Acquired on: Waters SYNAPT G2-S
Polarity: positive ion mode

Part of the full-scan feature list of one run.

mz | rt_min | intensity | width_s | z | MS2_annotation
510.3527 | 3.57 | 1.1e4 | 35 | 1 |
496.3373 | 3.63 | 1.2e6 | 30 | 1 | LPC 16:0, C24H50NO7P [M+H]+
534.2929 | 3.63 | 4.9e5 | 68 | 1 |
518.3192 | 3.63 | 1.3e5 | 68 | 1 | C24H50NNaO7P+
478.3268 | 3.63 | 4.2e4 | 30 | 1 |
498.2854 | 3.63 | 1.6e4 | 59 | 1 |
459.2460 | 3.63 | 1.5e4 | 68 | 1 |
475.2195 | 3.63 | 1.4e4 | 75 | 1 |
494.3216 | 3.71 | 3.1e4 | 30 | 1 |
496.2700 | 3.71 | 1.5e4 | 25 | 1 |
532.2772 | 3.71 | 1.2e4 | 54 | 1 |
552.2363 | 3.71 | 7.7e3 | 30 | 1 |
564.3142 | 3.86 | 7.8e3 | 26 | 1 |
526.2901 | 3.92 | 1.5e4 | 30 | 1 |
502.2902 | 4.00 | 2.0e4 | 30 | 1 |
268.1032 | 4.07 | 1.5e4 | 25 | 1 |
482.3212 | 4.07 | 1.1e4 | 33 | 1 |
540.2458 | 4.07 | 1.0e4 | 35 | 1 |
480.3068 | 4.07 | 7.4e3 | 26 | 1 |
615.0871 | 4.21 | 2.4e5 | 30 | 1 |
697.1647 | 4.21 | 1.9e5 | 30 | 1 |
807.1280 | 4.21 | 1.8e5 | 38 | 1 |
606.2927 | 4.21 | 8.3e4 | 25 | 1 |
779.2421 | 4.21 | 4.7e4 | 35 | 1 |
659.1126 | 4.21 | 2.7e4 | 30 | 1 |
759.2044 | 4.21 | 2.5e4 | 42 | - |
677.1232 | 4.21 | 2.2e4 | 35 | 1 |
590.3191 | 4.21 | 2.2e4 | 25 | 1 |
741.1901 | 4.21 | 2.2e4 | 30 | 1 |
681.1910 | 4.21 | 1.7e4 | 47 | 1 |
791.1539 | 4.21 | 1.6e4 | 46 | 1 |
599.1127 | 4.21 | 1.3e4 | 136 | 1 |
647.1125 | 4.21 | 1.2e4 | 35 | 1 |
729.1902 | 4.21 | 1.0e4 | 35 | 1 |
839.1531 | 4.21 | 1.0e4 | 35 | 1 |
566.3189 | 4.27 | 2.5e4 | 25 | 1 |
227.1390 | 4.27 | 1.5e4 | 26 | - |
454.2907 | 4.27 | 1.3e4 | 26 | 1 |
492.2459 | 4.27 | 1.2e4 | 21 | 1 |
564.3258 | 4.27 | 1.1e4 | 26 | - |
